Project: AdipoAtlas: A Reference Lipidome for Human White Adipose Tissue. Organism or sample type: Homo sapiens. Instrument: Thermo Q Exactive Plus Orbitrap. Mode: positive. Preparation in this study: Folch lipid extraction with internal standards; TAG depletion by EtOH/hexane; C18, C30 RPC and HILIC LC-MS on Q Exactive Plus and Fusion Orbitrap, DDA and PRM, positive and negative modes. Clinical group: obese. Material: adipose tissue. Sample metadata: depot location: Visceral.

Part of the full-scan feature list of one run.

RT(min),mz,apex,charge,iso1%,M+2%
6.32,936.570,1.5e6,1,28,-
6.32,244.954,1.4e6,-,-,-
6.32,802.572,1.3e6,1,59,-
6.32,940.602,1.2e6,-,-,-
6.32,468.972,1.1e6,-,-,-
6.32,733.786,9.0e5,2,64,-
6.32,632.978,8.1e5,-,-,-
6.32,490.963,8.1e5,-,-,-
6.32,392.990,7.1e5,-,-,-
6.32,269.020,6.6e5,-,-,-
6.32,408.960,6.4e5,-,-,-
6.32,608.967,6.0e5,-,-,-
6.32,345.988,6.0e5,-,-,-
6.32,572.957,5.1e5,-,-,-
6.32,638.999,5.0e5,-,-,-
6.32,572.967,4.9e5,-,-,-
6.32,299.009,4.2e5,-,-,-
6.32,976.563,3.3e5,-,-,-
6.32,369.950,2.7e5,-,-,-
6.33,854.568,1.7e6,1,59,-
6.33,1117.573,8.4e5,-,-,-
6.33,364.953,7.9e5,-,-,-
6.33,517.983,7.3e5,-,-,-
6.33,884.575,5.4e5,-,-,-
6.33,433.025,5.3e5,-,-,-
6.33,885.765,5.0e5,2,72,-
6.33,269.031,3.9e5,-,-,-
6.33,610.962,3.8e5,-,-,-
6.33,286.971,3.7e5,-,-,-
6.34,834.603,2.1e6,-,-,-
6.34,774.787,1.0e6,2,59,-
6.34,263.985,7.6e5,-,-,-
6.34,435.979,6.9e5,-,-,-
6.34,493.013,6.0e5,-,-,-
6.34,844.763,5.1e5,-,-,-
6.34,281.952,4.6e5,-,-,-
6.34,897.792,4.4e5,-,-,-
6.34,328.927,3.7e5,-,-,-
6.35,856.789,9.0e5,2,77,-
6.35,610.781,8.6e5,2,59,-
6.35,815.788,8.0e5,2,85,-
6.35,926.766,4.3e5,-,-,-
6.35,446.956,4.2e5,-,-,-
6.35,823.577,3.8e5,-,-,-
6.35,871.062,2.9e5,-,-,-
6.35,410.930,2.5e5,-,-,-
6.36,1034.567,1.8e6,1,61,-
6.36,1116.569,1.2e6,-,-,-
6.36,329.007,9.7e5,-,-,-
6.36,796.800,9.1e5,2,61,-
6.36,803.762,6.6e5,-,-,-
6.36,311.244,5.2e5,-,-,-
6.36,353.976,5.1e5,-,-,-
6.36,838.304,4.2e5,-,-,-
6.36,1021.593,3.6e5,-,-,-
6.36,789.059,3.4e5,-,-,-
6.36,474.993,3.3e5,-,-,-
6.36,173.079,3.1e5,-,-,-
6.36,186.970,3.0e5,-,-,-
6.36,1118.579,2.6e5,-,-,-
6.37,550.975,6.7e5,-,-,-
6.37,868.544,6.1e5,1,66,-
6.37,631.786,5.3e5,-,-,-
6.37,189.970,3.7e5,-,-,-
6.37,1075.566,2.8e5,-,-,-
6.37,1015.073,2.1e5,-,-,-
6.38,632.794,1.1e6,2,47,-
6.38,1160.596,1.0e6,1,64,-
6.38,780.590,7.2e5,-,-,-
6.38,756.300,4.6e5,-,-,-
6.38,891.564,3.6e5,2,99,-
6.38,754.791,3.6e5,-,-,-
6.38,878.803,3.2e5,-,-,-
6.38,954.073,3.1e5,-,-,-
6.38,973.569,2.8e5,-,-,-
6.38,866.776,2.8e5,-,-,-
6.38,951.553,2.7e5,-,-,-
6.38,591.998,2.3e5,-,-,-
6.38,1097.579,2.3e5,-,-,-
6.38,499.284,2.3e5,-,-,-
6.38,250.051,2.0e5,-,-,-
6.38,280.954,2.2e6,-,-,-
6.38,1078.593,1.6e6,1,68,21
6.38,810.569,1.6e6,2,96,-
6.38,809.561,8.1e5,2,87,-
6.38,892.572,8.0e5,2,78,-
6.38,974.574,6.0e5,2,83,-
6.38,932.567,5.2e5,-,-,-
6.38,955.082,4.7e5,-,-,-
6.38,1158.580,4.5e5,-,-,-
6.38,796.294,3.6e5,-,-,-
6.38,714.797,2.5e5,-,-,-
6.38,1156.565,2.5e5,-,-,-
6.38,206.028,2.2e5,-,-,-
6.38,1077.077,2.1e5,-,-,-
6.38,188.002,2.0e5,-,-,-
6.39,786.541,2.5e6,1,53,-
6.39,994.573,1.8e6,1,65,-
6.39,247.004,8.2e5,-,-,-
6.39,933.574,5.8e5,2,147,-
6.39,363.955,4.9e5,-,-,-
6.39,1074.561,4.6e5,-,-,-
6.39,874.086,4.1e5,-,-,-
6.39,822.570,3.1e5,2,137,-
6.39,214.095,2.9e5,-,-,-
6.39,1119.592,2.2e5,-,-,-
6.40,992.558,1.0e6,1,76,-
6.40,844.582,9.8e5,1,68,-
6.40,1076.577,8.9e5,1,79,-
6.40,996.082,5.7e5,1,97,-
6.40,915.087,5.1e5,-,-,-
6.40,914.080,5.0e5,-,-,-
6.40,1036.578,4.6e5,1,69,-
6.40,842.568,4.2e5,-,-,-
6.40,873.078,3.9e5,-,-,-
6.40,809.056,3.6e5,-,-,-
6.40,824.079,3.4e5,-,-,-
6.40,514.268,3.0e5,-,-,-
6.40,773.506,2.2e5,-,-,-
6.41,833.084,2.3e6,1,26,-
6.41,832.077,2.1e6,-,-,-
6.41,858.599,2.1e6,1,56,-
6.41,955.585,9.0e5,2,69,-
6.41,282.950,8.8e5,-,-,-
6.41,954.577,8.1e5,-,-,-
6.41,839.636,7.4e5,-,-,-
6.41,164.921,7.2e5,-,-,-
6.41,913.072,4.5e5,-,-,-
6.41,843.574,3.7e5,2,76,-
6.41,425.280,3.4e5,-,-,-
6.41,942.615,3.4e5,-,-,-
6.41,995.075,3.2e5,-,-,-
6.41,511.790,2.6e5,-,-,-
6.41,1157.570,2.0e5,-,-,-
6.42,157.975,2.2e6,-,-,-
6.42,831.069,1.7e6,-,-,-
6.42,222.005,1.3e6,-,-,-
6.42,830.061,7.4e5,-,-,-
6.42,198.951,5.0e5,-,-,-
6.42,741.480,3.3e5,-,-,-
6.42,214.096,3.0e5,-,-,-
6.42,872.069,2.9e5,-,-,-
6.42,347.270,2.7e5,-,-,-
6.42,825.574,2.4e5,-,-,-
6.42,752.559,2.3e5,-,-,-
6.43,811.574,7.4e5,2,72,-
6.43,239.978,3.1e5,-,-,-
6.43,844.619,2.7e5,-,-,-
6.43,829.053,2.5e5,-,-,-
6.43,908.569,2.1e5,-,-,-
6.44,900.570,8.1e5,1,55,-
6.44,424.778,6.3e5,-,-,-
6.44,824.584,4.0e5,-,-,-
6.44,942.073,3.9e5,-,-,-
6.44,846.092,3.8e5,-,-,-
6.44,423.770,2.7e5,-,-,-
6.44,498.782,2.5e5,-,-,-
6.44,170.129,2.4e5,-,-,-
6.44,826.536,4.3e5,1,78,-
6.44,901.072,3.4e5,2,132,-
6.44,618.778,2.2e5,-,-,-
6.44,165.001,2.2e5,-,-,-
6.44,858.055,2.0e5,2,115,-
6.45,874.591,7.4e5,1,57,-
6.45,859.569,4.6e5,2,115,-
6.45,214.084,3.6e5,-,-,-
6.45,186.992,3.3e5,-,-,-
6.45,184.073,3.0e5,-,-,-
6.45,982.573,2.6e5,-,-,-
6.45,940.563,2.3e5,-,-,-
6.46,968.558,2.3e6,1,61,17
6.46,796.585,2.1e6,-,-,-
6.46,817.559,2.1e6,2,84,-
6.46,872.571,1.3e6,1,58,-
6.46,816.552,1.3e6,2,74,-
6.46,198.989,8.8e5,-,-,-
6.46,509.312,5.1e5,-,-,-
6.46,796.555,5.0e5,2,102,-
6.46,941.572,3.8e5,-,-,-
6.46,927.556,3.4e5,2,108,-
6.46,887.056,3.4e5,-,-,-
6.46,1132.565,2.9e5,1,79,-
6.46,844.525,2.4e5,-,-,-
6.46,899.561,2.2e5,2,112,-
6.47,785.578,2.7e6,-,-,-
6.47,410.762,1.3e6,2,35,-
6.47,818.606,1.3e6,1,65,-
6.47,797.562,9.1e5,2,86,-
6.47,884.539,8.9e5,1,48,-
6.47,1050.561,8.8e5,1,57,18
6.47,820.623,5.9e5,-,-,-
6.47,880.538,5.0e5,-,-,-
6.47,821.625,5.0e5,-,-,-
6.47,845.553,4.6e5,2,127,-
6.47,842.604,3.5e5,1,53,-
6.47,825.590,3.4e5,-,-,-
6.47,813.087,3.3e5,-,-,-
6.47,741.981,3.2e5,-,-,-
6.47,802.045,2.6e5,-,-,-
6.47,840.645,2.5e5,-,-,-
6.47,889.530,2.4e5,-,-,-
6.47,201.136,2.0e5,-,-,-
6.48,793.562,8.9e5,2,91,-
6.48,917.605,3.7e5,-,-,-
6.48,195.640,3.4e5,-,-,-
6.48,860.574,3.1e5,-,-,-
6.48,835.099,2.5e5,-,-,-
6.48,1188.344,2.4e5,2,122,-
6.48,967.546,2.1e5,-,-,-
6.48,900.606,2.1e5,-,-,-
6.49,848.557,5.9e5,-,-,-
6.49,840.072,1.9e5,-,-,-
6.50,797.626,1.5e6,1,25,-
6.50,773.626,1.2e6,-,-,-
6.50,804.045,7.6e5,-,-,-
6.50,800.520,2.2e5,-,-,-
6.50,199.949,2.1e5,-,-,-
6.50,962.541,2.1e5,-,-,-
6.50,497.307,2.0e5,-,-,-
6.51,216.086,2.4e6,-,-,-
6.51,799.071,5.6e5,1,81,-
6.51,846.541,5.0e5,-,-,-
6.51,786.007,4.8e5,-,-,-
6.51,793.053,2.4e5,-,-,-
6.51,768.555,9.5e5,-,-,-
6.51,785.056,6.1e5,-,-,-
6.51,474.291,4.5e5,-,-,-
6.51,822.638,4.3e5,1,62,-
6.51,214.095,3.9e5,-,-,-
6.51,193.986,3.3e5,-,-,-
6.51,1189.853,2.3e5,2,107,-
6.51,918.612,2.0e5,-,-,-
6.52,818.510,5.2e5,1,41,-
6.52,790.536,5.1e5,1,51,-
6.52,902.528,4.8e5,1,48,-
6.52,849.561,3.5e5,-,-,-
6.52,928.564,3.1e5,-,-,-
6.53,202.969,2.1e6,1,5,9
6.53,366.976,1.3e6,1,13,8
6.53,820.581,9.6e5,2,64,-
6.53,778.573,7.0e5,1,49,-
6.53,799.576,6.5e5,2,70,-
6.53,785.506,4.8e5,1,49,-
6.53,783.610,2.9e5,-,-,-
6.53,973.594,2.5e5,-,-,-
6.53,1176.845,2.4e5,2,145,-
6.53,203.996,2.1e5,-,-,-
6.54,807.069,1.6e6,-,-,-
6.54,199.039,5.9e5,-,-,-
6.54,1176.343,3.7e5,1,96,-
6.54,278.956,2.5e5,-,-,-
6.54,391.772,2.2e5,-,-,-
6.54,382.950,2.0e5,-,-,-
6.55,796.623,2.6e6,-,-,-
6.55,780.532,2.4e6,1,53,16
6.55,846.560,1.8e6,1,47,-
6.55,756.590,1.8e6,1,40,-
6.55,848.576,9.0e5,1,39,83
6.55,762.542,8.5e5,-,-,-
6.55,544.358,3.9e5,-,-,-
6.55,218.943,2.8e5,-,-,-
6.55,847.545,2.5e5,-,-,-
6.55,403.772,2.3e5,-,-,-
6.55,929.568,2.2e5,-,-,-
6.55,1190.861,2.1e5,2,101,-
6.56,888.571,2.1e6,1,58,-
6.56,787.072,1.0e6,2,69,-
6.56,252.046,7.2e5,-,-,-
6.56,786.064,6.9e5,-,-,-
6.56,811.099,4.7e5,-,-,-
6.56,906.560,4.7e5,-,-,-
6.56,230.248,4.7e5,-,-,-
6.56,800.583,3.5e5,2,78,-
6.56,300.947,3.3e5,-,-,-
6.56,862.534,2.2e5,1,66,-
6.56,849.077,2.1e5,-,-,-
6.57,165.051,8.8e5,-,-,-
6.57,390.764,4.4e5,-,-,-
6.57,789.086,3.0e5,-,-,-
6.57,1191.869,2.9e5,2,83,-
6.57,808.522,2.5e5,-,-,-
6.57,337.285,2.4e5,-,-,-
6.57,971.578,2.1e5,-,-,-
6.57,741.562,1.3e6,-,-,-
6.57,412.778,1.2e6,-,-,-
6.57,411.770,8.8e5,2,66,-
6.57,972.590,4.7e5,-,-,-
6.57,776.521,4.3e5,-,-,-
6.57,817.071,3.1e5,2,83,-
6.58,809.084,2.2e6,1,65,-
6.58,815.636,1.5e6,-,-,-
6.58,763.545,3.3e5,-,-,-
6.58,904.544,3.3e5,-,-,-
6.58,360.959,2.4e5,-,-,-
6.58,827.560,2.1e5,-,-,-
6.59,808.077,2.0e6,-,-,-
6.59,800.617,9.6e5,1,54,-
6.59,892.603,8.2e5,1,58,-
6.59,730.575,5.8e5,1,52,-
6.59,817.652,4.3e5,-,-,-
6.59,805.574,3.4e5,2,99,-
6.59,907.564,2.9e5,-,-,-
6.59,1167.365,2.7e5,-,-,-
6.59,804.062,2.5e5,-,-,-
6.59,196.144,2.4e5,-,-,-
6.59,298.347,2.4e5,-,-,-
6.59,754.516,2.1e5,-,-,-
6.60,826.574,1.8e6,1,47,13
6.60,798.600,1.5e6,2,52,-
6.60,797.590,1.3e6,2,73,-
6.60,413.279,7.9e5,1,31,-
6.60,196.648,4.7e5,2,31,-
6.60,728.559,3.3e5,-,-,-
6.60,788.579,3.3e5,-,-,-
6.60,816.569,3.2e5,1,82,-
6.60,773.562,3.0e5,2,107,-
6.60,1181.379,2.8e5,-,-,-
6.60,529.682,2.7e5,-,-,-
6.60,882.554,2.7e5,-,-,-
6.60,196.899,2.6e5,-,-,-
6.61,815.561,2.8e5,2,70,-
6.61,1186.357,2.5e5,2,139,-
6.62,793.558,7.0e5,-,-,-
6.62,214.086,3.5e5,-,-,-
6.62,805.069,3.4e5,-,-,-
6.62,787.556,2.5e5,-,-,-
6.63,738.541,1.5e6,1,50,-
6.63,795.069,1.3e6,-,-,-
6.63,775.605,1.3e6,-,-,-
6.63,785.085,1.1e6,1,57,-
6.63,784.078,9.4e5,-,-,-
6.63,816.649,7.7e5,-,-,-
6.63,802.633,5.2e5,1,43,-
6.63,884.569,4.7e5,-,-,-
6.63,808.021,2.7e5,-,-,-
6.63,790.553,2.7e5,-,-,-
6.63,203.996,2.5e5,-,-,-
6.63,791.558,2.5e5,2,151,-
6.63,754.575,2.5e5,-,-,-
6.63,795.574,2.4e6,2,78,-
6.63,812.603,7.1e5,-,-,-
6.63,1174.858,5.2e5,2,86,-
6.63,798.638,5.2e5,-,-,-
6.63,214.084,4.3e5,-,-,-
6.63,803.560,3.5e5,-,-,-
6.63,802.553,2.6e5,-,-,-
6.63,1173.351,2.4e5,2,136,-
6.63,170.027,2.4e5,-,-,-
6.63,176.983,2.2e5,-,-,-
6.64,801.547,2.8e5,-,-,-
6.65,400.272,7.6e5,-,-,-
6.65,413.786,4.7e5,-,-,-
6.66,864.571,1.7e6,1,48,16
6.66,862.555,1.5e6,1,52,-
6.66,1174.356,6.5e5,1,69,-
6.66,856.538,3.6e5,1,43,-
6.66,799.641,3.0e5,-,-,-
6.66,800.653,2.7e5,-,-,-
6.66,878.527,2.5e5,-,-,-
6.67,778.536,2.2e6,1,48,-
6.67,1162.354,7.3e5,2,79,-
6.67,1160.842,5.9e5,2,104,-
6.67,793.068,3.5e5,2,96,-
6.67,763.994,3.3e5,-,-,-
6.67,818.639,2.7e5,-,-,-
6.67,794.510,2.5e5,-,-,-
6.68,758.605,1.1e6,-,-,-
6.68,478.330,2.5e5,-,-,-
6.69,782.061,2.1e6,1,76,-
6.69,781.052,8.2e5,-,-,-
6.69,779.583,6.5e5,-,-,-
6.69,858.552,5.4e5,-,-,-
6.69,777.543,5.1e5,-,-,-
6.70,770.569,2.6e6,2,68,-
6.70,399.770,1.6e6,1,19,-
6.70,770.062,8.6e5,-,-,-
6.70,399.264,7.7e5,-,-,-
6.70,778.551,6.7e5,2,120,-
6.70,1158.336,3.3e5,-,-,-
6.70,1149.348,2.9e5,2,118,-
6.70,820.054,2.3e5,-,-,-
6.70,816.623,2.3e5,-,-,-
6.70,391.781,2.1e5,-,-,-
6.70,734.559,1.7e6,-,-,-
6.70,791.569,1.1e6,1,34,-
6.70,190.144,8.9e5,-,-,-
6.70,1161.850,7.8e5,-,-,-
6.70,189.640,7.0e5,-,-,-
6.70,489.315,5.4e5,-,-,-
6.70,1160.341,5.4e5,-,-,-
6.70,776.073,4.9e5,-,-,-
6.70,767.081,4.5e5,-,-,-
6.70,1158.869,4.2e5,-,-,-
6.70,190.395,3.8e5,-,-,-
6.70,798.563,3.8e5,-,-,-
6.70,189.891,3.5e5,-,-,-
6.70,789.545,3.3e5,-,-,-
6.70,788.542,3.1e5,-,-,-
6.70,544.692,3.1e5,-,-,-
6.71,768.090,8.1e5,1,46,-
